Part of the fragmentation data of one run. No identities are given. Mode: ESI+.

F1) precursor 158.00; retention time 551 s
78.9972	10
97.0077	45
106.9920	46
125.0025	100
148.0185	4

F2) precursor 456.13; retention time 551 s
384.1790	29
420.1557	65
456.1325	100

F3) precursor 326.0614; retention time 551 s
85.0651	4
127.0756	100
139.0392	6
154.1230	6
165.0914	4
179.1070	6
198.1492	4
207.1021	15
223.0971	5
235.1700	4
239.1648	3
263.1646	8
302.9460	5
326.0621	4

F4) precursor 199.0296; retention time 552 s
78.9972	4
97.0077	19
106.9920	45
125.0026	100
148.0186	4
158.0031	48
176.0135	28

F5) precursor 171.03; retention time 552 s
78.9973	8
97.0078	73
102.0131	3
120.0238	45
130.0081	55
148.0187	100

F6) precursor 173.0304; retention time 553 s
99.0033	12
122.0193	68
132.0036	24
150.0142	100
173.0302	5

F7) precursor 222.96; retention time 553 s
149.0236	100
176.9809	8
177.0549	22
178.9714	14
199.9968	7
222.9615	30

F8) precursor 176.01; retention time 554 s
78.9973	4
97.0078	25
106.9921	38
125.0027	100
130.0081	4
138.0343	4
148.0187	14
158.0032	22
166.0293	15
176.0137	16

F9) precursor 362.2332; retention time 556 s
88.0394	5
91.0544	9
105.0702	6
129.0700	9
135.1169	4
146.0960	3
174.0917	40
175.0758	8
192.1023	100
210.1129	62
212.0926	5
344.2243	12
345.1340	16
362.2350	31

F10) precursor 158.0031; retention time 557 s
78.9972	10
97.0076	46
106.9919	46
125.0025	100
148.0185	4

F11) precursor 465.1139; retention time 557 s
75.0444	3
99.0442	77
131.0705	39
159.1172	7
195.1015	3
251.1645	100
447.3479	4

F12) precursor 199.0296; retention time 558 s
78.9972	4
97.0077	18
106.9920	44
125.0025	100
148.0186	5
158.0030	46
176.0135	27

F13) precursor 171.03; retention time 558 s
78.9973	9
97.0078	74
102.0131	3
120.0237	44
130.0081	56
148.0187	100

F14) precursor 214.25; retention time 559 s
90.9034	2
99.0034	1
122.0193	4
131.9300	4
132.0038	3
149.9407	16
150.0145	15
166.0294	1
167.9511	1
170.9636	1
172.9564	1
178.9890	1
188.9732	8
190.9687	4
191.0245	2
206.9839	5
208.9797	21
214.2533	100

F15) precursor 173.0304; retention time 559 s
99.0033	12
122.0193	69
132.0036	24
150.0142	100
173.0302	5

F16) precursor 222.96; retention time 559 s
149.0236	100
176.9809	10
177.0549	21
178.9714	17
199.9967	10
222.9614	37

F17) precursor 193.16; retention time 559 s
81.0701	28
91.0543	15
93.0701	24
95.0857	45
97.0651	8
105.0700	23
107.0857	21
109.1014	27
119.0858	43
121.1014	13
133.1014	49
135.1171	15
137.0961	8
147.1170	29
149.1329	19
161.0966	13
175.1484	95
193.1591	100

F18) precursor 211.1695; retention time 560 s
81.0702	46
83.0858	36
91.0544	13
93.0701	22
95.0857	100
97.0651	15
97.1014	23
105.0701	16
107.0857	15
109.1014	53
119.0858	32
133.1014	32
147.1171	16
149.1328	11
151.1485	14
175.1485	61
193.1591	25
211.1686	13

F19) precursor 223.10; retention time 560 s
149.0237	100
176.9810	12
177.0549	22
178.9715	17
199.9969	11

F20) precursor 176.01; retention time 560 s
78.9973	4
97.0078	26
106.9921	38
125.0027	100
130.0081	4
138.0343	4
148.0187	14
158.0032	23
166.0294	17
176.0137	17

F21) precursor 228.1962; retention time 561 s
81.0701	40
83.0857	36
93.0701	13
95.0857	100
97.0649	9
97.1013	29
107.0857	8
109.1013	68
111.0806	12
119.0857	19
133.1013	23
137.0963	10
147.1170	14
151.1484	13
175.1484	81
193.1590	32
211.1696	10
228.1963	14

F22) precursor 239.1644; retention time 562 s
81.0702	37
97.0650	92
99.0806	34
109.0650	67
123.0804	24
137.0599	39
137.0961	22
139.0757	32
141.0912	85
153.0913	46
165.0913	37
179.1070	53
179.1433	36
198.0012	21
207.1022	36
207.1382	66
221.1541	100
239.1640	62

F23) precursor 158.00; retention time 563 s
78.9972	9
97.0076	46
106.9919	45
125.0025	100
130.0078	3
148.0185	4

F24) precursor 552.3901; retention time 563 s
95.0857	7
110.0965	4
122.0964	4
138.0916	4
156.1023	18
164.1075	3
196.1332	8
236.1657	4
310.2017	11
365.2729	3
460.3426	5
478.3531	9
516.3702	14
534.3801	100
552.3909	88

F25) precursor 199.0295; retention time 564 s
78.9972	4
97.0077	18
106.9920	44
125.0026	100
148.0186	5
158.0031	47
176.0136	28

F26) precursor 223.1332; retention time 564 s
109.0650	4
149.0237	100
176.9810	14
177.0549	22
178.9714	19
194.9664	3
194.9915	3
199.9968	14
223.1334	67

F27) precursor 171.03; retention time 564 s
78.9973	9
97.0078	74
102.0131	3
120.0238	45
130.0082	56
148.0188	100

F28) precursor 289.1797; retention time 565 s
93.0700	9
107.0856	9
109.0650	16
121.0648	9
121.1014	9
147.0809	10
149.0601	100
149.0962	10
151.0757	12
171.1171	11
187.1122	9
189.1276	19
191.1068	10
224.9278	30
229.1590	14
243.1745	8
271.1695	33
289.1795	77

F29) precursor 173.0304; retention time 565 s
99.0033	12
122.0193	68
132.0036	23
150.0142	100
173.0302	5

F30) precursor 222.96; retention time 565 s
149.0237	100
176.9810	15
177.0550	22
178.9715	22
194.9665	4
194.9915	3
199.9969	15
222.9616	48

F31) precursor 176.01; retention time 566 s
78.9973	4
97.0078	26
106.9921	37
125.0027	100
130.0081	4
138.0344	5
148.0187	16
158.0032	22
166.0294	20
176.0137	17

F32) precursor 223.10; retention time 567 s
149.0237	100
176.9809	15
177.0549	21
178.9714	19
194.9665	3
194.9916	3
199.9969	16

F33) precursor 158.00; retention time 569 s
78.9972	9
97.0076	47
106.9919	45
125.0025	100
130.0078	3
148.0185	5

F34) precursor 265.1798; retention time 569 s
119.0857	5
131.0857	6
133.1013	5
145.1014	25
159.1172	23
163.1122	6
173.0965	5
173.1329	5
182.8391	4
191.1070	18
201.1642	26
205.1228	14
219.1389	7
219.1742	7
241.8761	8
247.1696	100
248.0657	12
265.1805	49

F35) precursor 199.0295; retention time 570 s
78.9972	4
97.0076	19
106.9919	44
125.0025	100
148.0185	5
158.0030	48
176.0134	28

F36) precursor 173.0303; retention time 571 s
99.0033	12
122.0193	70
132.0036	23
145.0354	3
150.0142	100
173.0302	5

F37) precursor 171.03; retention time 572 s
78.9973	10
97.0078	78
102.0131	3
120.0238	48
130.0081	56
148.0187	100

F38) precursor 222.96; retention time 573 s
149.0237	100
163.1121	4
176.9810	19
177.0550	23
178.9715	22
194.9665	3
194.9916	4
199.9969	20
222.9616	48

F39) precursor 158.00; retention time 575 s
78.9972	9
97.0077	46
106.9920	43
125.0025	100
130.0079	3
148.0185	5

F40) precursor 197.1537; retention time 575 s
81.0701	16
83.0857	20
95.0856	74
97.1013	3
99.0805	12
109.1013	6
123.0805	79
137.1326	59
141.0911	100
151.1484	8
155.1432	53
169.1588	5
197.1538	26

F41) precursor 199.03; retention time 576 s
78.9972	4
97.0077	18
106.9920	43
125.0025	100
130.0079	3
148.0186	5
158.0030	47
176.0135	29

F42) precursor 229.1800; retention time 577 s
81.0702	7
83.0858	7
95.0857	29
99.0805	4
123.0806	34
127.1118	4
137.1327	39
139.1122	4
141.0912	72
151.1484	6
155.1433	100
169.1590	20
197.1539	92

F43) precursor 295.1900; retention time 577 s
83.0858	9
85.0286	64
101.0235	26
121.1013	6
133.1014	8
137.0600	5
139.1120	18
161.0964	9
165.0550	8
175.1121	26
179.1070	8
193.1227	26
195.1746	6
203.1070	13
221.1178	100
239.1282	24
249.1853	4
295.1907	27

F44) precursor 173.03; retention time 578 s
99.0033	12
122.0193	68
132.0036	24
145.0354	3
150.0142	100
173.0302	5

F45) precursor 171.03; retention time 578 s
78.9973	10
97.0078	78
102.0131	3
120.0237	48
130.0081	57
148.0187	100

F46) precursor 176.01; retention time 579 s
78.9973	4
97.0078	26
106.9921	37
125.0027	100
130.0081	3
138.0344	6
148.0187	18
158.0032	23
166.0294	23
176.0137	18

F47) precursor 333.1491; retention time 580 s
111.1169	18
121.1013	7
149.0393	15
159.0810	7
167.0498	39
174.1044	7
177.0342	42
195.0448	100
200.0501	7
203.0498	33
217.0657	30
221.0606	22
231.0810	11
233.0975	8
235.0761	20
287.1435	91
305.1540	30
315.1960	12

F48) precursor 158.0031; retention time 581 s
78.9972	9
97.0076	45
106.9919	43
125.0025	100
130.0078	3
148.0185	5

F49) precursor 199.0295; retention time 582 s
78.9972	4
97.0076	18
106.9919	43
125.0025	100
130.0078	3
148.0185	5
158.0029	46
176.0134	28

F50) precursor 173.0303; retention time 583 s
99.0033	12
122.0192	69
132.0036	24
145.0353	3
150.0142	100
173.0302	6

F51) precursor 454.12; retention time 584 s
313.2638	3
382.1631	26
418.1399	47
454.1165	100

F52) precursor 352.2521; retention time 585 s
81.0701	12
83.0858	7
95.0857	15
97.1013	5
105.9959	10
109.1014	13
123.1169	5
124.0065	67
252.2689	14
334.2414	100
352.2526	25

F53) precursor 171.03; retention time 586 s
78.9973	10
97.0078	77
102.0130	3
120.0237	47
130.0081	57
148.0186	100

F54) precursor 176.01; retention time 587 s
78.9973	5
97.0078	27
106.9921	37
125.0027	100
130.0081	3
138.0343	7
148.0187	20
158.0032	23
166.0294	27
176.0137	17

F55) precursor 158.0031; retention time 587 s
78.9972	8
97.0076	45
106.9919	42
125.0025	100
130.0078	3
148.0185	5

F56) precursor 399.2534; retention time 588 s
95.0493	26
105.0701	19
107.0857	14
119.0857	19
121.1012	13
123.0806	15
131.0858	24
133.1013	16
145.1015	34
151.0757	47
157.1016	13
161.0964	16
173.0964	36
173.1329	24
189.1277	19
201.1277	46
207.1381	37
381.2436	100

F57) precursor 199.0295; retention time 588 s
78.9972	4
97.0077	19
106.9920	44
125.0026	100
130.0079	3
148.0186	5
158.0030	47
176.0135	28

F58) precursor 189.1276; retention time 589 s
105.0701	3
119.0857	4
133.1015	3
138.0345	3
143.0858	4
145.1015	13
147.0806	4
147.1171	4
148.0187	12
156.0938	32
159.1172	21
166.0294	22
171.1171	81
174.1043	5
189.1277	100

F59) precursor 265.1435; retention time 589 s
79.0545	10
107.0493	58
145.1014	8
149.0601	11
149.0963	5
159.0443	11
159.1171	8
163.1123	6
173.0967	6
177.0549	77
177.1275	5
187.1121	16
191.1066	7
205.1226	40
215.1071	13
233.1177	35
241.8769	8
265.1438	100

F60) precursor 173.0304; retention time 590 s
99.0033	12
122.0192	69
132.0035	24
145.0353	3
150.0142	100
173.0301	6

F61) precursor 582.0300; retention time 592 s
86.0966	11
104.1071	4
107.0856	4
124.9998	5
184.0737	100
267.1380	4
382.1634	32
383.1722	8
384.1792	14
418.1396	38
420.1562	14
454.1168	28
546.0521	8
582.0300	23

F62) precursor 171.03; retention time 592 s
78.9973	8
97.0078	73
120.0237	47
130.0081	55
148.0187	100

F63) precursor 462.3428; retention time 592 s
86.0967	4
104.1071	100
132.1021	20
462.3432	98

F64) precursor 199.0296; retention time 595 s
78.9972	4
97.0077	18
106.9920	42
125.0026	100
130.0079	3
148.0186	5
158.0031	48
176.0135	30

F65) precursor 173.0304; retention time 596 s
99.0033	12
122.0193	69
132.0036	23
145.0354	3
150.0142	100
173.0302	6

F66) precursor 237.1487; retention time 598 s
81.0701	3
83.0858	3
107.0857	5
109.0650	3
119.0858	4
121.1014	4
123.0806	6
127.0756	14
133.1015	4
135.0807	10
153.0913	44
163.0757	4
173.1329	14
175.1484	12
191.1434	11
209.1540	22
219.1385	31
237.1489	100

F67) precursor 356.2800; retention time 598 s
81.0701	17
93.0701	7
95.0857	28
107.0856	8
109.0651	9
123.0811	8
133.1017	7
140.1074	28
145.1018	10
158.1180	100
176.1284	56
309.9008	9
315.1560	7
315.1918	21
328.2274	17
332.9390	21
338.2162	7
338.2695	24

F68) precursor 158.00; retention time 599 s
78.9973	9
97.0077	45
106.9920	41
125.0026	100
130.0079	4
148.0186	6

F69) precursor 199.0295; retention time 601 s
78.9972	4
97.0077	18
106.9920	41
125.0026	100
130.0079	3
148.0186	5
158.0031	47
176.0135	30

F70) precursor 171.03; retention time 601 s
78.9973	9
97.0078	77
102.0131	3
120.0238	47
130.0081	55
148.0187	100

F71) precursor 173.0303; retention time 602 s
99.0033	12
122.0192	68
132.0036	24
145.0354	3
150.0142	100
173.0302	6

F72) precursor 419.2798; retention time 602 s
81.0702	25
93.0702	24
95.0498	25
105.0701	23
107.0857	39
109.0650	48
109.1015	25
119.0858	27
121.1015	28
133.1017	26
135.0806	48
145.1015	21
148.0188	22
149.0964	39
157.1016	22
181.1222	29
209.1173	54
419.2808	100

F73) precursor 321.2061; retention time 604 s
81.0702	8
95.0856	12
97.0286	17
99.0441	8
107.0856	8
109.1014	7
119.0858	7
133.1013	9
135.0806	8
149.0962	9
155.1068	14
163.1120	10
165.0912	25
191.1434	28
205.1226	7
219.1385	85
289.1800	12
321.2061	100

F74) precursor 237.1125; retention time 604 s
107.0856	12
111.0442	35
111.0807	12
121.1011	10
125.0601	12
135.0441	9
145.1016	9
153.0550	49
163.0393	13
163.1122	11
172.9782	9
181.0499	76
181.1227	13
191.1071	24
195.1019	15
209.1176	100
219.1022	17
237.1119	72

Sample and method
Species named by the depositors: Pseudonitzschia
Instrument: Q-Exactive
Sample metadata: material: coastal seawater dissolved organic matter; setting: coastal seawater site; extract: unfiltered
Dataset: Pseudonitzschia Metabolomes
Tags: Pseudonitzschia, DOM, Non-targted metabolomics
